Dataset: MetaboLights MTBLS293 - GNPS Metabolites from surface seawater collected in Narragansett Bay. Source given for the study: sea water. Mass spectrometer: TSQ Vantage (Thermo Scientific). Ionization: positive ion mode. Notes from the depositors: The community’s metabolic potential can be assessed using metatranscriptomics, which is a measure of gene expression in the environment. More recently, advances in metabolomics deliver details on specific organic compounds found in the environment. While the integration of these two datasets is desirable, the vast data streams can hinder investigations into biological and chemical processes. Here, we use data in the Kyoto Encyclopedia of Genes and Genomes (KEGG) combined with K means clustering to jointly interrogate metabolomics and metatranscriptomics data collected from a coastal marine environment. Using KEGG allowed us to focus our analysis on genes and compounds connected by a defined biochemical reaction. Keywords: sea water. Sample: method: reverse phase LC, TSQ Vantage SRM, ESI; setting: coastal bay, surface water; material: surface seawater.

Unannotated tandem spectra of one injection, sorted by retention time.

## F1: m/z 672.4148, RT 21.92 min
strong (>30%): 331.353 402.388 475.203 530.317 551.232 608.129 622.272 626.160 629.078 636.949 654.458
medium (5-30%): 220.216 275.051 287.223 306.152 329.301 330.704 399.451 401.465 405.295 428.963 444.392 472.129 504.180 545.252 607.271 655.061
weak (<5%): 622.833 640.167

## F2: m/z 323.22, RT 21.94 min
strong (>30%): 213.091 231.084 305.175
medium (5-30%): 133.042 135.147 146.954 189.084 203.159 249.134
weak (<5%): 99.064 104.975 112.861 119.027 126.998 131.083 143.098 145.084 149.103 150.899 163.042 165.215 171.144 175.044 176.921 185.028 201.178 207.170 209.184 215.187 263.269 265.023 265.747 281.245 287.245 291.313 295.014

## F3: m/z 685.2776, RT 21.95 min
strong (>30%): 239.257 318.178 413.046 414.250 442.673 444.367 485.369 515.069 544.380 557.129 595.408 649.379 666.185 667.140
medium (5-30%): 283.121 326.711 376.248 377.279 379.158 382.946 472.862 509.365 526.211 531.419 537.369 571.421 590.950 592.590 593.444 646.224 649.974
weak (<5%): 300.250

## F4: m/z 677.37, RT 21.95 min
strong (>30%): 515.287
medium (5-30%): 423.069 516.432 659.209
weak (<5%): 216.170 219.001 307.849 347.404 405.311 407.198 475.140 497.568 514.369 518.127 532.590 579.285 589.205 604.974 627.093 631.189

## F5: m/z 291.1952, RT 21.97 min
strong (>30%): 273.159
medium (5-30%): 148.962 177.080 221.173 237.216 255.181
weak (<5%): 119.008 133.113 150.988 156.828 159.060 161.058 163.017 171.056 175.121 179.220 180.892 185.038 187.029 189.178 191.175 193.107 197.118 199.079 203.069 209.053 215.128 217.058 219.052 224.951 227.195 229.064 235.116 241.207 245.177 263.316

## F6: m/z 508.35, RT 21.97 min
strong (>30%): 329.176 347.140 363.798 471.381 473.162 487.164 489.286 490.204 490.998
medium (5-30%): 160.170 181.989 187.241 256.912 259.082 317.363 323.160 342.795 345.971 347.776 363.107 364.402 374.203 383.441 387.458 388.395 391.164 406.314 425.978 430.124 438.421 449.264 452.087 455.197 462.284 463.404 499.382

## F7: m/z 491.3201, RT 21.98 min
strong (>30%): 342.265 393.473 431.226 455.118 461.660 472.825
medium (5-30%): 144.957 236.119 259.108 283.176 286.952 297.193 307.138 329.123 343.200 344.197 347.220 371.203 396.094 406.202 411.379 423.175 432.294 432.975 434.365 446.175 473.460 474.327
weak (<5%): 414.167

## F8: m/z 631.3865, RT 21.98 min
strong (>30%): 287.198 291.190 309.027
medium (5-30%): 361.250 613.221
weak (<5%): 230.233 251.020 267.089 326.207 331.892 343.165 348.825 383.392 406.483 429.000 454.503 491.319 493.065 525.080 554.256 562.359 595.827 613.931

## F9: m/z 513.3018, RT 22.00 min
strong (>30%): 203.056 259.014 351.433 431.087 494.801 495.384
medium (5-30%): 185.053 199.172 224.206 239.299 241.047 285.305 311.118 327.251 363.288 371.271 382.014 383.307 385.294 386.342 407.036 415.116 426.122 433.116 454.903 460.216 467.234 468.155 477.051 496.365
weak (<5%): 260.207 360.118 370.333 408.210 413.361 487.294

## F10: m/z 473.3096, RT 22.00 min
strong (>30%): 311.282 437.236 455.202
medium (5-30%): 183.093 219.121 237.126 327.153 345.331 363.203 381.261 419.121 454.359
weak (<5%): 201.037 215.241 217.146 233.232 247.147 255.118 263.171 277.318 281.311 291.292 303.288 307.249 309.323 317.384 321.294 329.182 335.331 341.175 353.196 363.718 383.173 395.238 406.101 407.338

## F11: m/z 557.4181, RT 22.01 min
strong (>30%): 217.192 235.268 305.062 465.421 539.217
medium (5-30%): 213.268 253.191 255.221 295.333 298.831 309.139 349.297 357.242 365.168 377.421 384.974 395.053 397.411 399.076 429.337 432.007 467.234 477.164 496.106 511.345 521.568 538.254 548.134
weak (<5%): 248.157 265.173 367.340 421.280 423.149 462.041 512.015 525.217

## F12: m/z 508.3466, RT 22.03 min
strong (>30%): 330.272 474.234 491.756
medium (5-30%): 299.285 312.233 329.155 342.095 365.162 366.971 367.772 448.924 450.678 472.975 476.980 491.145
weak (<5%): 142.833 169.048 199.118 238.026 269.250 327.273 334.942 344.750 391.875 403.446 427.001 463.305 471.000 481.190 490.250

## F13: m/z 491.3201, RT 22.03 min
strong (>30%): 331.210 342.225 410.278 474.370
medium (5-30%): 168.096 200.980 203.202 223.155 258.120 277.200 283.044 294.122 315.039 319.279 319.951 356.337 394.115 397.042 399.332 406.948 414.796 428.932 431.916 438.269 446.278 448.702 449.405 456.994 473.867 475.060 483.126
weak (<5%): 329.917

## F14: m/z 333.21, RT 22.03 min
strong (>30%): 315.139
medium (5-30%): 187.015 213.103 227.029 230.973 249.061 251.313 261.023 267.078 279.132 297.198
weak (<5%): 117.013 146.970 148.932 161.137 167.107 171.116 181.126 185.162 195.030 199.008 201.178 203.028 215.078 219.137 221.108 233.079 247.131 255.256 259.059 265.249 269.314 283.090 287.213 301.001 305.211

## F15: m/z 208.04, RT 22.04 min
strong (>30%): 109.119 148.967 150.994 167.049 180.082 187.065 190.149
medium (5-30%): 94.083 112.067 125.121 125.919 146.086 146.938 152.116 165.204 170.195 176.114 185.145 191.215 191.850
weak (<5%): 120.083 136.000 150.167

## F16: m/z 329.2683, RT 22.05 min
strong (>30%): 237.074 255.123 311.224
medium (5-30%): 149.120 185.005 219.136 250.932 263.270 279.185 297.176
weak (<5%): 103.007 107.076 121.129 122.899 125.151 136.856 156.982 161.086 163.157 167.145 171.122 174.957 177.146 199.243 227.217 231.087 249.262 253.007 257.048 265.221 269.179 272.966 283.080 286.280 312.051 320.073

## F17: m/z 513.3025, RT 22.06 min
strong (>30%): 203.002 259.135 259.875 351.384 352.177 496.202
medium (5-30%): 147.091 184.958 204.145 205.010 213.947 237.010 312.064 317.316 358.283 370.976 384.127 400.780 416.029 428.254 432.204 452.161 456.175 458.492 471.091 478.238 482.227 484.913 494.941
weak (<5%): 240.000 306.958 470.167 497.167

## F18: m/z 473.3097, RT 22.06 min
strong (>30%): 311.310 312.191 419.198 455.227
medium (5-30%): 201.030 219.188 237.129 327.258 339.212 345.227 346.304 363.164 381.353 383.063 420.194 437.316 438.317 456.215
weak (<5%): 183.106 191.143 255.231 277.247 295.177 303.142 307.101 309.226 321.311 328.252 329.310 335.125 353.106 395.306 401.315 413.235 430.762 464.434

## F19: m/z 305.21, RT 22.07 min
strong (>30%): 199.088 213.111 231.028 287.020
medium (5-30%): 90.921 95.014 104.989 121.018 128.932 130.932 133.043 135.022 145.027 147.134 149.072 151.097 156.986 159.176 169.012 171.116 173.128 185.086 189.166 207.151 211.048 215.132 223.197 245.130 259.175 288.020
weak (<5%): 93.065 117.009 161.155 187.051 263.973 273.236

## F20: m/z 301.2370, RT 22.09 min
strong (>30%): 173.038 269.072 283.075
medium (5-30%): 140.970 144.953 241.173 251.162 255.170 265.194
weak (<5%): 117.002 131.029 149.019 158.926 161.013 166.036 167.013 171.164 175.062 183.060 187.217 192.871 197.201 199.037 201.137 203.026 213.106 215.146 217.033 219.102 223.127 226.214 227.283 259.075 260.201 262.961 273.237

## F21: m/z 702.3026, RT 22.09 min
strong (>30%): 685.021
medium (5-30%): 331.312 425.279 443.195 541.510 602.449 621.824 628.372 634.305 638.110 651.168 656.111 666.463
weak (<5%): 464.750 506.333

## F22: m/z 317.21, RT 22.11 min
strong (>30%): 281.301 299.155
medium (5-30%): 161.183 182.779 184.975 189.142 203.139 205.008 211.080 214.994 229.069 231.133 271.116 285.232 289.112
weak (<5%): 117.104 118.977 126.959 133.125 145.131 157.146 163.200 168.975 173.117 177.093 191.062 197.246 221.234 222.987 232.235 239.010 245.087 253.294 257.008 273.167 275.983

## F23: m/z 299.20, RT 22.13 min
strong (>30%): 281.069
medium (5-30%): 130.972 171.148 185.121 189.116 194.941 197.072 198.997 201.126 217.089 221.159 225.117 227.175 228.969 235.140 237.210 239.228 243.112 253.259 257.219 258.288 263.163 271.151 284.120
weak (<5%): 133.031 165.067 169.002 175.062 205.098 207.180 215.159 219.146 223.194 267.310 281.953 282.952

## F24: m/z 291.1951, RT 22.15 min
strong (>30%): 219.103 232.097 256.067 274.126
medium (5-30%): 150.111 159.200 160.141 162.119 175.989 177.038 178.033 180.114 228.159 231.100 238.192 246.060 273.203
weak (<5%): 97.089 118.157 120.107 135.001 136.136 138.931 149.035 151.159 152.164 161.037 172.146 175.053 182.092 184.043 190.019 200.080 217.202 250.777 264.229

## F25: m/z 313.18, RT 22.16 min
strong (>30%): 253.177 295.147
medium (5-30%): 106.983 137.115 183.119 185.089 199.147 204.979 210.960 225.048 229.118 230.875 235.003 239.027 250.904 263.231 267.273 268.213 271.999 277.014 281.153 283.119 292.330
weak (<5%): 133.056 135.039 143.071 148.951 152.994 158.856 213.140 221.206 240.802 268.959 270.951 298.143 299.070

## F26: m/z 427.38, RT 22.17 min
strong (>30%): 268.951 286.961
medium (5-30%): 129.001 301.164 315.150 351.280 363.274 381.181 389.070 391.093 395.193 404.397 409.146 411.266
weak (<5%): 135.991 164.948 186.949 190.212 251.057 253.119 257.221 291.325 292.866 298.696 302.116 305.114 367.041 368.225 382.186 386.076 410.141 417.979

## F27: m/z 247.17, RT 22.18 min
strong (>30%): 145.011 211.112 229.212
medium (5-30%): 93.024 124.087 128.867 131.008 133.122 147.083 159.076 161.144 168.949 170.937 185.096 186.992 191.139 201.034 203.172 204.946 219.158 226.154 227.078
weak (<5%): 105.100 110.980 117.085 120.991 151.059 155.124 158.199 163.097 165.196 172.896 176.915 188.113 192.989 204.082

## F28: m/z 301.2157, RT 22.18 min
strong (>30%): 242.175 266.121 283.249 284.183
medium (5-30%): 116.942 117.838 129.083 131.967 141.047 145.154 159.149 172.984 174.122 183.113 187.058 188.111 195.177 196.039 200.034 201.120 209.207 213.143 214.104 223.235 224.191 232.025 238.183 241.077 246.097 255.286 256.144 259.109 260.181 265.151 267.077 285.185

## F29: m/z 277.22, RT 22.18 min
strong (>30%): 135.014 149.110 163.112 171.042 203.068 221.136 230.995 235.112 241.287 259.287
medium (5-30%): 93.037 95.013 106.882 109.035 119.099 120.970 133.118 145.050 146.957 159.095 161.087 167.062 169.153 169.946 177.117 181.063 184.795 189.032 191.216 192.999 194.982 207.188 213.076 216.953 218.277 260.074

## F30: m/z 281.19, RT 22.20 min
strong (>30%): 196.998 239.102 263.173
medium (5-30%): 109.075 118.985 133.148 135.096 143.128 146.957 157.173 159.070 161.094 171.066 173.012 175.228 182.883 185.017 189.138 198.875 207.007 209.154 211.132 220.173 221.157 223.197 225.146 231.050 235.033 237.159 245.180 248.112 249.206 253.220 261.069 264.990 266.139

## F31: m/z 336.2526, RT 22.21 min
strong (>30%): 291.222 318.112 319.119
medium (5-30%): 148.135 171.038 206.236 218.074 221.113 223.188 238.950 254.189 278.166 280.117 293.137 294.329 307.974 312.961 328.076
weak (<5%): 131.128 133.130 147.074 172.110 189.917 238.004 264.177 272.213 295.002 300.206 307.213

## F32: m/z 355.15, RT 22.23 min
strong (>30%): 299.128 340.161 355.148
medium (5-30%): 103.101 174.889 300.033 337.208 341.148
weak (<5%): 176.113 259.144 281.095 284.052 295.248 297.105 312.141 312.833 313.378 314.174 319.292 346.103

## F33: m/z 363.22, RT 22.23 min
strong (>30%): 163.005 345.177
medium (5-30%): 114.949 134.931 284.984 317.190 325.292
weak (<5%): 105.132 145.115 149.169 175.113 183.146 185.205 199.133 203.202 223.281 234.078 247.179 251.006 253.120 256.938 263.159 265.239 287.054 289.040 291.076 295.072 302.902 305.325 307.213 308.771 318.080 326.973 334.948 340.757 359.156

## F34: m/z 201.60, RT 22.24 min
strong (>30%): 180.986 182.973
medium (5-30%): 82.894 130.993 142.086 157.199 159.101 160.012 160.902 169.130 184.150
weak (<5%): 79.078 85.950 94.945 99.105 104.995 113.118 114.088 116.932 124.960 127.117 130.165 134.077 137.008 141.079 147.158 154.897 156.001 158.203 165.118 174.053 192.062

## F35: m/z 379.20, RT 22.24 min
strong (>30%): 325.289 343.226 361.185
medium (5-30%): 173.018 207.181 217.082 250.968 279.233 289.181 292.105 307.215 316.107 316.948 322.793 332.761 333.292 361.884 369.957
weak (<5%): 145.039 183.145 192.940 199.181 203.007 211.097 221.195 231.045 233.224 235.274 243.287 257.147 259.155 266.235 303.185 326.083 337.179 350.741

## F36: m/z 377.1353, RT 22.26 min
strong (>30%): 303.209 358.949
medium (5-30%): 166.906 171.214 174.832 185.151 199.036 212.998 214.188 245.241 246.752 258.833 260.136 261.115 264.105 271.139 277.285 285.197 289.226 292.186 293.245 315.284 317.241 317.997 319.213 320.064 327.101 331.147 345.151 346.303 347.188 351.270 356.075 358.115 363.236 368.181

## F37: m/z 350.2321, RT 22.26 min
strong (>30%): 315.162 332.137 333.163
medium (5-30%): 149.195 154.925 172.904 175.081 203.166 213.087 221.008 232.055 238.201 273.081 276.224 279.173 287.181 297.142 303.079 305.236 323.054
weak (<5%): 119.147 145.058 147.135 148.059 185.181 195.197 223.888 227.092 239.143 241.122 264.900 269.069 282.012 285.207 308.214 310.204

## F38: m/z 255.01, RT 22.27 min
strong (>30%): 87.893 237.123
medium (5-30%): 95.080 130.027 156.125 172.047 173.137 195.045 197.152 199.114 209.030 211.244 212.003 218.859
weak (<5%): 100.139 109.138 123.039 135.167 143.075 149.146 159.162 171.213 178.992 181.101 183.171 189.204 193.151 198.152 200.897 205.186 213.237 227.240 234.184 235.778 240.245 252.096

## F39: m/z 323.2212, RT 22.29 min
strong (>30%): 213.140 231.109 305.134
medium (5-30%): 121.049 133.008 147.086 203.127 249.240
weak (<5%): 99.119 117.119 119.120 130.972 135.103 137.081 145.062 149.111 171.133 172.924 185.139 187.056 189.093 215.150 221.136 233.280 235.212 268.201 287.252 295.273

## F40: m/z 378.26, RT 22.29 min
strong (>30%): 203.101 315.154 333.157 360.272 361.106
medium (5-30%): 142.002 142.939 145.097 161.004 174.987 184.800 188.073 190.887 194.873 211.048 219.086 221.052 229.094 243.121 259.158 265.215 266.898 273.018 279.143 286.040 289.169 295.163 296.993 298.247 303.082 321.040 335.329 342.301 343.020 359.335 369.128
